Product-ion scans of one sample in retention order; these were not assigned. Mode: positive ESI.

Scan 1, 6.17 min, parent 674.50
```
(672.3470,22)
(671.3211,20)
(666.3405,22)
(664.2912,31)
(659.8674,22)
(652.3277,26)
(520.6010,23)
(432.0900,25)
(431.0853,46)
(430.0824,38)
(429.0872,100)
(356.0666,26)
(355.0688,45)
(342.0160,21)
(341.0184,70)
(281.0464,30)
(221.0815,27)
(112.8938,24)
```

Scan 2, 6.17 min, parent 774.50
```
(769.7919,12)
(767.5758,12)
(767.2668,16)
(766.6879,16)
(765.3746,16)
(763.7112,35)
(762.2389,16)
(760.2211,39)
(759.3992,12)
(759.2305,61)
(758.2892,14)
(758.2145,100)
(752.3191,15)
(751.0336,15)
(640.5112,14)
(503.1134,30)
(431.0908,9)
(112.8963,17)
```

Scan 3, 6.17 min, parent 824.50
```
(822.6522,32)
(818.3683,64)
(817.9038,32)
(814.4987,32)
(811.4224,40)
(809.4775,64)
(809.4283,64)
(808.4141,100)
(808.2716,32)
(808.0949,32)
(805.3514,32)
(766.3282,31)
(756.4694,31)
(616.4816,35)
(355.0759,37)
(274.0895,47)
(211.0874,31)
(112.8948,35)
```

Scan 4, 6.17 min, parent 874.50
```
(866.3448,63)
(859.4526,62)
(858.3871,62)
(858.3144,47)
(858.2399,47)
(857.6443,47)
(820.3452,92)
(778.3140,59)
(764.3669,59)
(694.4937,42)
(684.4447,42)
(670.4589,55)
(657.2509,68)
(632.4786,67)
(595.5091,52)
(556.5535,38)
(274.0975,53)
(112.8930,100)
```

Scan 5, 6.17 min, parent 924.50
```
(917.5355,44)
(915.9021,44)
(910.4482,45)
(910.2224,89)
(908.2748,100)
(907.4167,44)
(907.2563,50)
(902.4039,44)
(901.3182,77)
(892.2764,44)
(891.6606,44)
(871.3495,49)
(862.3199,43)
(850.3141,75)
(835.2648,42)
(805.9446,42)
(741.2723,70)
(112.8934,63)
```

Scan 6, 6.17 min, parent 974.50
```
(968.3287,80)
(967.8102,32)
(967.6652,64)
(967.4035,32)
(967.3217,32)
(966.3530,100)
(965.4330,32)
(964.4609,40)
(963.8309,36)
(962.3887,64)
(961.7073,36)
(956.9891,60)
(953.2978,63)
(951.3835,47)
(945.3254,60)
(911.4229,35)
(862.3489,45)
(112.8925,52)
```

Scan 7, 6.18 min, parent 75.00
```
(70.0638,4)
(69.0424,18)
(68.0457,2)
(67.0526,1)
(63.0042,3)
(61.0357,14)
(60.9903,4)
(60.0599,1)
(60.0431,6)
(59.0488,100)
(58.0641,1)
(58.0304,6)
(57.0330,2)
(56.0474,3)
(55.0521,8)
(53.0370,3)
(53.0011,7)
```

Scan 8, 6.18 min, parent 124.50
```
(121.0297,10)
(119.0858,17)
(118.0857,100)
(114.0946,11)
(103.0542,10)
(100.1116,18)
(100.0768,10)
(98.0615,10)
(91.0546,15)
(77.0377,14)
(73.0642,19)
(72.0812,11)
(70.0658,18)
(69.0692,9)
(65.0390,18)
(59.0714,16)
(59.0494,46)
(58.0656,42)
```

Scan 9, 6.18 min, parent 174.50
```
(162.1089,12)
(156.1009,8)
(149.0229,9)
(143.1147,8)
(135.0423,9)
(133.0633,14)
(132.1007,6)
(127.1213,33)
(127.0930,11)
(126.0900,100)
(125.1065,13)
(120.0798,11)
(105.0670,13)
(98.0584,27)
(86.0952,35)
(70.0644,12)
(69.0683,7)
(59.0536,5)
```

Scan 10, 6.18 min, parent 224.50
```
(220.1798,14)
(219.1749,20)
(218.1273,35)
(205.1591,60)
(185.1264,19)
(173.1275,18)
(173.0815,24)
(161.0778,13)
(160.0749,100)
(159.0667,22)
(149.0250,23)
(117.0608,14)
(115.0554,15)
(93.0671,13)
(91.0541,13)
(86.0962,22)
(85.0283,50)
(59.0605,15)
```

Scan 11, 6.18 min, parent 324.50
```
(317.1226,47)
(307.1288,34)
(303.2604,44)
(303.1227,68)
(302.1975,56)
(301.1472,66)
(296.1826,34)
(291.2597,38)
(207.0340,71)
(199.1742,59)
(197.9287,75)
(173.1301,100)
(163.0972,36)
(114.8917,36)
(112.8952,63)
(111.1155,36)
(107.0669,36)
(98.9841,36)
```

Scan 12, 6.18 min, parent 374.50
```
(372.1086,31)
(371.1055,46)
(357.0713,39)
(356.0652,38)
(355.0706,100)
(351.9349,30)
(349.1379,30)
(285.0165,16)
(268.9965,16)
(267.9955,17)
(266.9977,40)
(207.1058,18)
(199.9270,21)
(188.0679,15)
(173.1269,27)
(149.0217,88)
(147.0655,18)
(73.0454,17)
```

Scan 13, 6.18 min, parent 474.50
```
(462.1559,24)
(459.1707,21)
(447.1230,27)
(446.1186,39)
(445.1221,100)
(431.0923,32)
(430.0886,50)
(429.0918,84)
(371.1144,15)
(369.1193,55)
(343.0093,15)
(342.0200,30)
(341.0160,67)
(295.1049,35)
(281.0535,16)
(221.0847,55)
(207.0337,16)
(147.0640,18)
```

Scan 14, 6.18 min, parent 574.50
```
(561.7830,91)
(561.2978,33)
(559.2339,27)
(556.4227,63)
(553.2656,53)
(552.2209,100)
(551.3024,40)
(551.2092,33)
(448.7464,24)
(443.0864,24)
(435.2144,23)
(371.1192,46)
(295.1121,29)
(222.0830,23)
(221.0855,32)
(207.0350,24)
(149.0260,31)
(112.8982,26)
```

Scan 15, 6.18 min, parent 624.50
```
(614.2126,8)
(614.1630,14)
(613.1821,24)
(612.1797,62)
(611.1923,82)
(610.8571,10)
(610.1816,100)
(609.4226,14)
(604.2391,8)
(400.9756,13)
(357.0690,18)
(356.0781,36)
(355.0699,93)
(295.1055,13)
(281.0541,19)
(266.9957,17)
(221.0822,20)
(147.0651,11)
```

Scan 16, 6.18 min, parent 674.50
```
(672.3283,43)
(672.2445,35)
(669.2991,32)
(665.2437,35)
(656.5032,28)
(654.3288,28)
(638.4807,35)
(631.2787,62)
(432.1122,40)
(430.0830,57)
(429.0885,100)
(355.0739,60)
(342.0258,30)
(341.0168,87)
(221.0821,37)
(147.0634,30)
(114.8894,30)
(112.8916,34)
```

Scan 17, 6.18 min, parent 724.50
```
(722.9297,14)
(722.3052,76)
(721.9675,71)
(716.3350,64)
(715.6461,32)
(715.4799,18)
(715.3212,18)
(713.8188,23)
(713.3381,18)
(710.2916,18)
(709.2983,18)
(708.9598,55)
(708.6177,34)
(708.2936,100)
(690.4097,18)
(666.7759,17)
(274.0985,17)
(112.8969,16)
```

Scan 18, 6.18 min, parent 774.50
```
(770.6385,26)
(768.8244,35)
(768.3898,69)
(764.3669,43)
(763.2273,35)
(761.2342,35)
(760.2049,100)
(759.2127,95)
(758.2286,100)
(632.6443,36)
(628.5991,31)
(546.0193,29)
(503.1018,53)
(355.0783,42)
(282.0499,26)
(281.0565,42)
(114.8950,42)
(112.8958,27)
```

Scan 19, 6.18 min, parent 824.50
```
(816.8218,31)
(813.0829,31)
(812.3478,54)
(810.3848,38)
(809.4423,100)
(808.4457,100)
(805.3994,31)
(803.7354,31)
(802.3484,38)
(800.4294,30)
(788.3771,30)
(784.3694,75)
(688.4666,35)
(684.3856,56)
(554.5486,29)
(355.0716,31)
(274.0949,54)
(112.8958,42)
```

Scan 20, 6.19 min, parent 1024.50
```
(1022.9413,34)
(1022.8555,45)
(1022.4883,51)
(1022.1104,34)
(1019.4438,45)
(1018.7225,45)
(1017.7897,89)
(1016.4431,45)
(1015.4528,45)
(1011.0923,45)
(1008.2025,100)
(1007.8617,100)
(1004.0008,78)
(1001.1747,44)
(1000.8162,89)
(1000.1052,44)
(896.4069,42)
(594.5239,34)
```

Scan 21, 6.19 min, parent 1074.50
```
(1072.1187,25)
(1071.6425,33)
(1071.2424,88)
(1070.3325,33)
(1066.1205,100)
(1063.4135,33)
(1063.3187,33)
(1062.9320,58)
(1062.4305,83)
(1061.9500,100)
(1060.1897,33)
(1056.1155,50)
(1055.2877,78)
(1053.1726,74)
(1052.5612,74)
(1024.4640,32)
(1013.2399,32)
(852.2969,67)
```

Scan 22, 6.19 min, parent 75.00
```
(73.0638,1)
(72.0759,4)
(70.0629,2)
(69.0426,11)
(68.0477,3)
(67.9886,1)
(67.0533,1)
(65.0366,9)
(61.0312,11)
(60.0785,2)
(60.0512,9)
(59.0478,100)
(58.0624,4)
(56.0475,2)
(55.0542,4)
(53.0376,3)
(53.0010,8)
(51.0219,2)
```

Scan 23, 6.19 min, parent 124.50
```
(122.0921,9)
(121.0308,16)
(118.0849,100)
(117.0653,10)
(100.1080,14)
(91.0527,18)
(79.0532,14)
(77.0361,9)
(73.0642,9)
(72.0805,12)
(70.0638,34)
(65.0389,14)
(60.0454,13)
(59.0716,22)
(59.0481,42)
(58.0644,84)
(58.0327,9)
(55.0526,11)
```

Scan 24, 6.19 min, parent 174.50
```
(162.1112,20)
(157.0925,8)
(156.1005,9)
(149.0228,11)
(143.1169,9)
(135.0430,12)
(133.0635,14)
(132.0997,10)
(127.1222,34)
(127.0971,7)
(126.0905,100)
(125.1071,18)
(120.0801,21)
(105.0678,11)
(103.0493,6)
(98.0591,33)
(86.0952,39)
(70.0647,12)
```

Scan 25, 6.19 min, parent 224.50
```
(222.1511,17)
(220.1838,33)
(218.1309,72)
(217.1106,22)
(206.1620,19)
(205.1603,53)
(185.1298,24)
(177.0553,19)
(173.0833,53)
(161.0792,22)
(160.0769,100)
(159.0668,24)
(149.0241,58)
(115.0532,19)
(111.1178,19)
(86.0959,18)
(85.0287,70)
(59.0607,17)
```

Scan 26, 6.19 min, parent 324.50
```
(322.1704,38)
(320.1845,36)
(317.1167,38)
(306.0680,33)
(305.1707,33)
(305.0603,33)
(302.1922,37)
(302.1123,33)
(301.2349,33)
(301.1417,51)
(293.1717,50)
(243.1056,29)
(223.0629,46)
(215.0646,34)
(197.9265,71)
(173.1256,100)
(160.0778,37)
(112.8949,45)
```

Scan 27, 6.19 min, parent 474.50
```
(462.1467,23)
(447.1140,16)
(446.1232,33)
(445.1207,77)
(431.0916,20)
(430.0880,30)
(429.0896,61)
(370.1325,18)
(369.1230,32)
(343.0177,22)
(342.0221,29)
(341.0205,100)
(295.1061,28)
(281.0528,28)
(221.0858,43)
(207.0310,35)
(147.0669,36)
(73.0462,15)
```

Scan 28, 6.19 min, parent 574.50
```
(570.5228,56)
(570.2462,79)
(564.2794,45)
(557.0833,45)
(556.8033,45)
(555.2648,56)
(552.2274,100)
(551.2290,56)
(550.5229,44)
(547.5449,44)
(534.1892,44)
(369.1254,54)
(357.0719,54)
(355.0697,94)
(283.0461,48)
(281.0547,64)
(221.0838,85)
(112.8944,73)
```

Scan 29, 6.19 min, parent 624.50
```
(614.1686,10)
(613.1861,20)
(612.2950,12)
(612.1779,57)
(611.3243,6)
(611.1852,81)
(610.8298,7)
(610.1828,100)
(609.8060,8)
(602.3191,9)
(579.1227,9)
(371.1033,10)
(357.0636,16)
(356.0689,18)
(355.0700,58)
(296.1031,10)
(281.0544,7)
(221.0849,18)
```

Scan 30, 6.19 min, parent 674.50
```
(672.3103,22)
(661.3301,16)
(654.3049,22)
(651.2292,16)
(631.2750,16)
(477.0006,14)
(431.0956,18)
(430.0915,40)
(429.0922,100)
(356.0682,24)
(355.0739,89)
(342.9927,16)
(341.0183,73)
(281.0493,16)
(264.8504,14)
(221.0844,43)
(204.0890,15)
(112.8943,19)
```

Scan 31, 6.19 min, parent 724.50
```
(722.8875,22)
(722.6421,22)
(722.3105,49)
(721.9795,36)
(721.2794,22)
(719.3720,18)
(716.3009,24)
(715.9666,18)
(712.4727,18)
(710.6561,18)
(709.6442,22)
(709.2988,29)
(708.9618,26)
(708.6338,100)
(708.2947,47)
(707.3090,25)
(706.8275,41)
(706.3224,37)
```

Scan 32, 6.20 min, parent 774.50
```
(771.3912,12)
(764.3729,12)
(763.6368,12)
(763.2220,18)
(762.2933,31)
(761.9480,16)
(761.2258,51)
(760.2299,71)
(759.2147,68)
(758.4048,16)
(758.2198,100)
(756.3682,19)
(670.2540,15)
(642.6409,14)
(504.1087,13)
(431.0908,23)
(430.0834,12)
(292.1015,14)
```

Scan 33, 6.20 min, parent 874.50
```
(872.9246,45)
(863.9294,78)
(862.3570,33)
(861.3703,33)
(858.2811,89)
(857.0280,44)
(856.3772,100)
(854.2561,67)
(838.2835,33)
(820.3287,54)
(818.3179,43)
(764.3668,79)
(684.4335,50)
(640.4697,29)
(612.4711,85)
(422.2130,59)
(274.0899,51)
(112.8949,35)
```

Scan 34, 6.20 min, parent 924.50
```
(922.9802,19)
(921.9980,44)
(919.4997,19)
(912.2660,50)
(910.5572,37)
(908.3867,44)
(907.3793,88)
(907.2588,19)
(906.4224,100)
(906.3515,57)
(905.5372,25)
(902.4716,25)
(902.2576,50)
(877.4139,25)
(866.3719,24)
(854.2796,73)
(840.4315,24)
(112.8937,40)
```

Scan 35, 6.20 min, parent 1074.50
```
(1071.8687,40)
(1069.8584,29)
(1069.0040,43)
(1065.4497,100)
(1064.2489,29)
(1063.3691,57)
(1062.9823,57)
(1062.4485,43)
(1061.9065,32)
(1061.6890,29)
(1060.9307,29)
(1058.9114,28)
(1057.5057,36)
(1056.2570,50)
(1055.2198,36)
(1052.1760,35)
(1052.1055,46)
(1051.4841,61)
```

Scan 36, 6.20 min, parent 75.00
```
(72.0809,1)
(70.0653,2)
(69.0442,10)
(65.0380,2)
(61.0348,18)
(60.0786,1)
(60.0509,13)
(59.0493,100)
(58.0273,13)
(56.0478,4)
(55.0525,3)
(55.0105,3)
(53.0379,5)
(53.0005,12)
(51.0221,8)
```

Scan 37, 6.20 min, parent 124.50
```
(121.0299,16)
(120.0796,9)
(119.0884,9)
(118.0862,100)
(109.0077,7)
(100.1123,18)
(91.0553,17)
(84.0810,11)
(79.0515,13)
(77.0368,20)
(73.0647,9)
(72.0796,9)
(70.0634,13)
(65.0376,16)
(59.0725,21)
(59.0486,50)
(58.0641,59)
(55.0531,8)
```

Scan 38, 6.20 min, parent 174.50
```
(162.1134,15)
(157.0960,8)
(149.0240,9)
(143.1175,16)
(135.0448,9)
(133.0655,16)
(132.1023,10)
(127.1226,31)
(127.0962,12)
(126.0923,100)
(125.1068,22)
(120.0811,21)
(105.0702,12)
(103.0551,8)
(98.0614,28)
(86.0966,38)
(70.0664,12)
(69.0694,10)
```

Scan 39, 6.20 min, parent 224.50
```
(220.1838,26)
(219.1750,26)
(218.1301,59)
(217.1097,18)
(208.1300,18)
(207.1110,15)
(206.1619,18)
(205.1591,71)
(185.1258,17)
(173.1289,16)
(173.0829,43)
(161.0785,21)
(160.0775,100)
(159.0659,27)
(149.0231,49)
(86.0957,18)
(85.0281,67)
(59.0609,17)
```

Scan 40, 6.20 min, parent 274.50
```
(267.1141,2)
(261.1294,7)
(258.1112,5)
(255.1772,2)
(253.1319,5)
(239.1477,6)
(205.0878,6)
(175.1115,3)
(151.0835,3)
(150.0249,17)
(149.0228,100)
(133.0836,5)
(121.0281,5)
(104.1079,2)
(103.0388,3)
(89.0586,4)
(87.0425,2)
(57.0699,3)
```

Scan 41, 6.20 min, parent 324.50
```
(318.1866,34)
(315.1647,33)
(307.2467,35)
(307.1808,48)
(305.1415,33)
(305.0654,50)
(304.1710,33)
(302.1983,88)
(301.1383,82)
(275.2029,37)
(225.1500,28)
(218.1350,35)
(197.9249,75)
(173.1280,100)
(130.0718,30)
(117.0680,28)
(112.8945,51)
(111.1144,53)
```

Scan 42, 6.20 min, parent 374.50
```
(372.0983,26)
(371.1009,52)
(367.1613,51)
(366.1650,25)
(357.0636,22)
(356.0691,48)
(355.0731,100)
(349.1410,53)
(341.0938,24)
(283.1843,20)
(267.0035,64)
(258.1093,29)
(218.1302,19)
(203.0594,21)
(173.1266,22)
(149.0230,97)
(129.0548,20)
(112.8958,23)
```

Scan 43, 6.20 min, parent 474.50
```
(462.1476,19)
(461.1792,20)
(459.1797,32)
(448.1273,16)
(447.1223,32)
(446.1180,50)
(445.1245,100)
(430.0925,17)
(429.0939,59)
(370.1268,16)
(369.1248,32)
(342.0214,20)
(341.0212,74)
(295.1090,22)
(281.0571,18)
(221.0871,25)
(207.0333,18)
(147.0665,22)
```

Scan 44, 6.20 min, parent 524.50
```
(520.1415,12)
(519.1361,27)
(505.1021,11)
(504.1071,19)
(503.1064,29)
(417.0367,12)
(415.0400,29)
(341.0241,17)
(327.9609,11)
(326.9612,18)
(299.0629,14)
(295.1004,12)
(283.0489,20)
(282.0493,43)
(281.0490,100)
(223.0685,15)
(221.0848,18)
(147.0632,19)
```

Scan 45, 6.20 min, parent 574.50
```
(570.5430,34)
(570.2529,34)
(567.2555,69)
(566.2939,34)
(559.1002,34)
(553.3231,34)
(553.1969,34)
(552.1943,85)
(551.2086,51)
(490.9296,32)
(370.1275,56)
(356.0856,41)
(355.0866,61)
(346.9376,27)
(322.7065,33)
(222.0854,49)
(221.0817,100)
(112.8942,46)
```

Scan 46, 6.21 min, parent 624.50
```
(618.1622,8)
(614.1670,9)
(613.1655,17)
(612.1838,41)
(611.1830,47)
(610.1826,100)
(401.9701,18)
(400.9905,14)
(357.0651,16)
(356.0679,32)
(355.0690,62)
(282.0499,11)
(281.0494,20)
(266.9922,18)
(222.0836,8)
(221.0855,24)
(112.8920,9)
(73.0452,10)
```

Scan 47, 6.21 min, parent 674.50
```
(671.3229,17)
(663.2308,16)
(661.3228,33)
(652.1522,12)
(651.2797,12)
(651.2256,16)
(431.0942,17)
(429.0917,100)
(356.0717,21)
(355.0716,47)
(343.0263,18)
(342.0257,27)
(341.0177,42)
(302.7638,22)
(295.1214,16)
(286.7798,19)
(221.0868,41)
(112.8969,18)
```

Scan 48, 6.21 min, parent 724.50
```
(722.9710,19)
(722.6512,54)
(721.9782,36)
(719.3028,21)
(716.2839,33)
(715.6179,30)
(714.8041,54)
(713.3207,18)
(708.9730,22)
(708.6434,100)
(708.2976,41)
(707.3031,24)
(706.8212,22)
(706.0147,28)
(705.3470,18)
(701.3956,22)
(274.0921,23)
(195.0866,20)
```

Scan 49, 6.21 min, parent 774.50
```
(771.3929,20)
(768.2761,50)
(763.3988,20)
(762.3885,30)
(762.2989,20)
(761.1958,30)
(760.2870,23)
(760.2166,22)
(759.2286,50)
(758.2400,100)
(705.8196,19)
(520.8281,29)
(503.1004,41)
(429.0822,22)
(341.0196,20)
(296.0805,16)
(281.0554,27)
(112.8940,16)
```

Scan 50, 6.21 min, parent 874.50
```
(870.5544,30)
(864.2997,90)
(862.4690,76)
(862.4109,100)
(860.9268,76)
(858.7363,30)
(856.9576,30)
(856.4025,45)
(854.7144,70)
(836.2567,30)
(803.6928,39)
(782.3652,76)
(746.3887,37)
(699.5306,36)
(654.5093,35)
(628.4885,34)
(422.2051,67)
(112.8933,47)
```

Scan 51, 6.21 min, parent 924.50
```
(922.3754,30)
(919.9451,22)
(915.3420,22)
(910.0347,22)
(909.8259,29)
(907.3612,22)
(906.2825,55)
(906.1068,29)
(902.4333,22)
(871.3463,22)
(870.3224,33)
(862.3114,100)
(830.3253,35)
(810.3387,28)
(754.3965,27)
(740.2975,50)
(274.0951,24)
(112.8960,27)
```

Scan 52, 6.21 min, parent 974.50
```
(970.7205,26)
(969.4713,26)
(968.3505,35)
(967.8187,26)
(967.7308,32)
(967.3477,100)
(966.8875,26)
(966.3572,32)
(962.3786,51)
(959.8568,48)
(959.2802,45)
(956.4676,29)
(953.4382,32)
(952.2454,39)
(945.3541,29)
(944.3547,44)
(880.2984,37)
(112.8990,26)
```

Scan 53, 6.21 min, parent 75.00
```
(73.0669,3)
(72.0801,3)
(69.0432,16)
(68.0503,5)
(65.0376,4)
(62.9828,2)
(61.0356,11)
(60.9882,2)
(60.0807,2)
(60.0447,20)
(59.0482,100)
(58.0663,5)
(58.0287,5)
(57.0338,2)
(56.0458,3)
(55.0547,5)
(53.0375,5)
(53.0014,12)
```

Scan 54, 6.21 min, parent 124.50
```
(122.0923,6)
(119.0913,10)
(118.0879,100)
(117.0693,9)
(109.0125,7)
(100.1144,14)
(98.0590,8)
(91.0549,8)
(77.0395,15)
(73.0639,16)
(72.0808,9)
(70.0661,15)
(69.0717,6)
(65.0402,13)
(59.0727,13)
(59.0502,29)
(58.0653,42)
(55.0550,7)
```

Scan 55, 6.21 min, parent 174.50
```
(163.0430,11)
(162.1147,15)
(156.1028,11)
(149.0260,13)
(143.1190,11)
(135.0465,14)
(133.0661,14)
(127.1247,30)
(127.0978,16)
(126.0930,100)
(125.1070,13)
(120.0820,27)
(105.0710,20)
(103.0533,13)
(98.0613,43)
(86.0971,48)
(77.0393,12)
(70.0655,21)
```

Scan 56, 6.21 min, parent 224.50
```
(219.1722,20)
(218.1304,21)
(205.1566,22)
(173.0838,20)
(160.0744,71)
(159.0698,26)
(149.0246,44)
(132.0812,14)
(117.0578,16)
(115.0540,27)
(93.0677,14)
(91.0540,23)
(86.0967,18)
(86.0313,16)
(85.0283,100)
(77.0380,17)
(69.0704,14)
(59.0593,19)
```

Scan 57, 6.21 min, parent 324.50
```
(322.1986,43)
(317.1167,52)
(315.1846,52)
(313.1946,40)
(307.1024,61)
(305.0635,68)
(303.2099,100)
(302.1948,86)
(301.1399,98)
(293.8690,71)
(274.0907,40)
(239.1118,56)
(234.9917,41)
(201.1232,42)
(197.9218,72)
(195.1091,45)
(173.1269,56)
(112.8956,43)
```

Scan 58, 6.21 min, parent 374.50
```
(372.1045,17)
(371.1010,65)
(367.1490,29)
(366.1726,17)
(357.0663,24)
(356.0739,35)
(355.0713,100)
(354.0724,16)
(349.1440,65)
(332.1173,27)
(281.0533,21)
(267.0022,60)
(221.0844,21)
(173.1294,27)
(149.0249,49)
(147.0701,18)
(124.9798,16)
(73.0466,27)
```

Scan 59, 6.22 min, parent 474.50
```
(462.1441,15)
(460.1860,28)
(459.1728,18)
(447.1173,24)
(446.1145,36)
(445.1213,100)
(431.0825,19)
(430.0938,23)
(429.0872,60)
(371.1157,21)
(369.1200,38)
(343.0172,17)
(342.0173,27)
(341.0194,83)
(281.0527,27)
(221.0828,27)
(207.0334,32)
(147.0636,38)
```

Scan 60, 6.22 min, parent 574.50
```
(570.2452,45)
(568.2505,45)
(565.2046,100)
(563.2925,55)
(563.0747,67)
(562.4951,44)
(553.2642,44)
(551.2104,99)
(476.0058,71)
(372.1089,72)
(281.0494,51)
(277.1025,47)
(223.0808,81)
(222.0837,60)
(221.0864,98)
(207.0327,47)
(114.8959,53)
(112.8952,55)
```

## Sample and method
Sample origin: Homo sapiens
Mass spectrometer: TripleTOF 5600+
Material: serum
Clinical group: NASH without carcinoma
Method: SWATH positive mode
Project: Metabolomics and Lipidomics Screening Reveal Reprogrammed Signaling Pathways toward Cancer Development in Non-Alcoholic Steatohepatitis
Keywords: NASH, HCC, Cancer, Metabolomics
Accession: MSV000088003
